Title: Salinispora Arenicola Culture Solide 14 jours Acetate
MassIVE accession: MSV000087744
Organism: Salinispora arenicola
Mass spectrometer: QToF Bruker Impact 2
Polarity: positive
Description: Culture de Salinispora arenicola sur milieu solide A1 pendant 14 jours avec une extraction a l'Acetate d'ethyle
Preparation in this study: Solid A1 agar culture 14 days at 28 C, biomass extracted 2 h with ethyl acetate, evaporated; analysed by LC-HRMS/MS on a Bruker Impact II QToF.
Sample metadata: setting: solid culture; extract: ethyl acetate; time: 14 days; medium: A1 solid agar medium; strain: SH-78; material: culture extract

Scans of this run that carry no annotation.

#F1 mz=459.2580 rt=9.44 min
1) (69.0704,5)
2) (79.0536,8)
3) (81.0694,11)
4) (83.0861,6)
5) (91.0539,6)
6) (95.0852,19)
7) (97.1004,9)
8) (98.9840,8)
9) (105.0332,7)
10) (105.0696,15)
11) (107.0861,5)
12) (109.0652,12)
13) (109.1013,13)
14) (111.1167,7)
15) (123.0796,8)
16) (123.1176,6)
17) (133.0648,11)
18) (151.0753,48)
19) (152.0777,6)
20) (169.0871,4)
21) (249.0518,100)
22) (250.0536,12)
23) (263.0663,7)
24) (267.0624,4)
25) (267.0693,4)
26) (277.0883,5)

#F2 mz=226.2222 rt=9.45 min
1) (55.0538,100)
2) (57.0706,63)
3) (58.0735,18)
4) (69.0691,80)
5) (71.0857,24)
6) (79.0540,35)
7) (81.0700,32)
8) (83.0851,85)
9) (85.1003,14)
10) (86.0602,34)
11) (86.0975,13)
12) (91.0554,27)
13) (93.0703,30)
14) (95.0855,64)
15) (97.0641,43)
16) (97.1010,71)
17) (98.1022,11)
18) (100.0751,55)
19) (107.0856,42)
20) (109.1014,33)
21) (111.0797,24)
22) (111.1166,55)
23) (113.1015,13)
24) (114.0908,81)
25) (116.9713,17)
26) (121.1008,27)
27) (123.1162,14)
28) (125.0933,31)
29) (125.1372,16)
30) (135.1170,50)
31) (139.1127,24)
32) (142.1224,12)
33) (150.1351,13)
34) (184.2090,18)
35) (191.1799,56)
36) (209.1925,20)

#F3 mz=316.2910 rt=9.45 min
1) (88.0750,43)
2) (106.0860,100)
3) (107.0900,6)
4) (255.2316,16)
5) (256.2296,4)

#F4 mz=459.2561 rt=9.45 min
1) (79.0543,11)
2) (81.0698,7)
3) (83.0872,5)
4) (91.0546,7)
5) (95.0852,28)
6) (96.0789,4)
7) (97.1009,6)
8) (98.9856,8)
9) (105.0338,12)
10) (105.0700,31)
11) (107.0865,9)
12) (109.0646,14)
13) (109.1009,15)
14) (111.1174,5)
15) (121.0993,5)
16) (123.1176,6)
17) (133.0634,11)
18) (151.0752,47)
19) (152.0795,5)
20) (249.0518,100)
21) (250.0573,12)
22) (263.0645,6)
23) (267.0618,6)
24) (277.0826,12)

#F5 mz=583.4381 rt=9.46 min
1) (45.0340,36)
2) (57.0337,10)
3) (57.0699,33)
4) (59.0489,100)
5) (71.0856,25)
6) (73.0286,14)
7) (80.0543,11)
8) (85.1011,24)
9) (87.0444,17)
10) (87.0629,8)
11) (89.0597,44)
12) (99.0804,7)
13) (99.1170,9)
14) (102.0678,20)
15) (103.0754,10)
16) (109.0762,8)
17) (114.0906,12)
18) (115.0756,7)
19) (117.0904,57)
20) (124.0805,16)
21) (129.0915,8)
22) (132.1020,7)
23) (133.0857,35)
24) (146.0945,14)
25) (147.1019,13)
26) (175.1327,27)
27) (176.1280,38)
28) (177.1116,21)
29) (190.1200,7)
30) (220.1549,38)
31) (221.1376,7)
32) (233.1753,11)
33) (239.2027,7)
34) (260.7121,11)
35) (264.1804,26)
36) (308.2050,16)

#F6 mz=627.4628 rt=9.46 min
1) (45.0336,46)
2) (57.0335,11)
3) (57.0694,36)
4) (59.0490,100)
5) (71.0861,21)
6) (73.0285,16)
7) (73.0649,7)
8) (80.0547,11)
9) (85.1009,23)
10) (87.0441,18)
11) (89.0592,58)
12) (95.0852,9)
13) (99.1172,10)
14) (101.0595,7)
15) (102.0676,13)
16) (103.0761,12)
17) (114.0916,8)
18) (115.0743,7)
19) (117.0907,58)
20) (124.0806,10)
21) (132.1043,8)
22) (133.0857,45)
23) (146.0940,11)
24) (147.1030,11)
25) (151.0745,8)
26) (175.1318,30)
27) (176.1284,40)
28) (177.1120,20)
29) (191.1264,12)
30) (220.1546,38)
31) (233.1751,14)
32) (260.7133,16)
33) (261.2145,9)
34) (264.1807,19)
35) (282.7274,8)
36) (308.2041,17)

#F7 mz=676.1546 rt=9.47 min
1) (45.0334,28)
2) (57.0331,16)
3) (57.0699,36)
4) (59.0490,100)
5) (71.0854,24)
6) (73.0276,10)
7) (73.0642,9)
8) (80.0546,8)
9) (85.1009,26)
10) (87.0440,16)
11) (89.0595,46)
12) (99.0809,10)
13) (99.1168,12)
14) (102.0677,16)
15) (103.0748,12)
16) (111.0835,8)
17) (113.1323,10)
18) (115.0746,8)
19) (117.0910,77)
20) (124.0809,10)
21) (133.0855,35)
22) (146.0941,9)
23) (168.1075,10)
24) (175.1320,36)
25) (176.1286,38)
26) (177.1118,22)
27) (220.1539,41)
28) (233.1739,26)
29) (239.2021,13)
30) (260.7150,26)
31) (261.2167,10)
32) (264.1811,31)
33) (282.7271,17)
34) (291.2161,9)
35) (308.2058,19)
36) (352.2305,14)

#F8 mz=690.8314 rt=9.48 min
1) (45.0336,29)
2) (57.0335,10)
3) (57.0700,37)
4) (59.0490,100)
5) (71.0857,24)
6) (80.0546,11)
7) (85.1010,28)
8) (87.0443,23)
9) (89.0598,55)
10) (99.1161,16)
11) (102.0679,22)
12) (103.0754,10)
13) (113.1314,8)
14) (115.0763,11)
15) (117.0907,76)
16) (124.0812,20)
17) (129.0912,8)
18) (133.0859,42)
19) (146.0939,11)
20) (147.1008,11)
21) (175.1335,40)
22) (176.1281,38)
23) (177.1116,27)
24) (191.1270,8)
25) (195.1779,8)
26) (220.1538,44)
27) (233.1751,25)
28) (239.2027,8)
29) (260.7152,35)
30) (261.2171,12)
31) (264.1803,29)
32) (282.7277,12)
33) (283.2304,9)
34) (291.2154,10)
35) (308.2056,20)
36) (352.2313,15)

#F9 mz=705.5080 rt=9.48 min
1) (45.0336,41)
2) (57.0333,13)
3) (57.0696,37)
4) (59.0492,100)
5) (71.0863,18)
6) (73.0285,10)
7) (73.0650,13)
8) (80.0543,14)
9) (85.1008,27)
10) (87.0439,20)
11) (89.0591,46)
12) (102.0676,26)
13) (103.0758,12)
14) (115.0750,14)
15) (117.0905,75)
16) (124.0812,18)
17) (129.0902,12)
18) (132.1025,12)
19) (133.0857,57)
20) (146.0943,13)
21) (175.1329,35)
22) (176.1283,33)
23) (177.1128,29)
24) (191.1297,11)
25) (220.1533,41)
26) (233.1756,19)
27) (239.2043,16)
28) (260.7146,28)
29) (261.2162,10)
30) (264.1804,34)
31) (275.7202,13)
32) (282.7271,22)
33) (291.2157,10)
34) (304.7389,12)
35) (308.2044,16)
36) (308.2092,16)

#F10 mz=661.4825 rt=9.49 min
1) (45.0337,33)
2) (57.0331,11)
3) (57.0697,41)
4) (59.0488,100)
5) (71.0854,22)
6) (73.0286,10)
7) (73.0646,5)
8) (85.1012,24)
9) (87.0442,10)
10) (89.0593,35)
11) (99.1171,10)
12) (102.0677,11)
13) (113.1322,8)
14) (114.0909,6)
15) (115.0757,8)
16) (117.0909,58)
17) (124.0811,15)
18) (132.1017,6)
19) (133.0858,32)
20) (146.0937,6)
21) (175.1326,30)
22) (176.1288,37)
23) (177.1121,15)
24) (220.1548,36)
25) (221.1377,7)
26) (233.1749,19)
27) (239.2022,9)
28) (260.7140,22)
29) (261.2155,8)
30) (264.1788,28)
31) (282.7266,11)
32) (291.2133,6)
33) (304.7398,7)
34) (308.2066,21)
35) (309.2063,6)
36) (352.2336,11)

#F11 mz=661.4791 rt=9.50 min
1) (45.0335,23)
2) (57.0333,14)
3) (57.0698,35)
4) (59.0490,100)
5) (71.0854,21)
6) (73.0283,7)
7) (73.0645,7)
8) (80.0550,5)
9) (85.1015,24)
10) (87.0443,11)
11) (89.0595,30)
12) (99.1168,8)
13) (102.0678,7)
14) (113.1329,6)
15) (114.0916,6)
16) (115.0756,6)
17) (117.0911,49)
18) (124.0809,7)
19) (132.1023,6)
20) (133.0853,24)
21) (147.1021,6)
22) (175.1329,27)
23) (176.1281,30)
24) (177.1121,14)
25) (195.1764,6)
26) (220.1546,29)
27) (233.1748,15)
28) (239.2042,8)
29) (260.7144,24)
30) (261.2148,7)
31) (264.1796,25)
32) (282.7280,13)
33) (291.2156,5)
34) (308.2066,15)
35) (352.2350,8)
36) (661.4709,19)

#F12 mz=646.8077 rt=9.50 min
1) (45.0334,28)
2) (57.0333,13)
3) (57.0700,40)
4) (59.0490,100)
5) (71.0852,19)
6) (73.0283,6)
7) (73.0646,9)
8) (80.0542,7)
9) (85.1014,27)
10) (87.0440,13)
11) (89.0598,28)
12) (99.1171,11)
13) (101.0595,6)
14) (102.0675,10)
15) (113.1327,6)
16) (114.0911,7)
17) (115.0751,8)
18) (117.0913,69)
19) (124.0800,8)
20) (133.0854,25)
21) (147.1034,6)
22) (175.1330,31)
23) (176.1287,34)
24) (177.1122,13)
25) (217.1884,8)
26) (220.1549,42)
27) (233.1753,16)
28) (239.2017,11)
29) (260.7139,24)
30) (261.2158,6)
31) (264.1813,28)
32) (282.7280,13)
33) (291.2137,7)
34) (308.2065,26)
35) (352.2334,11)
36) (396.2578,6)
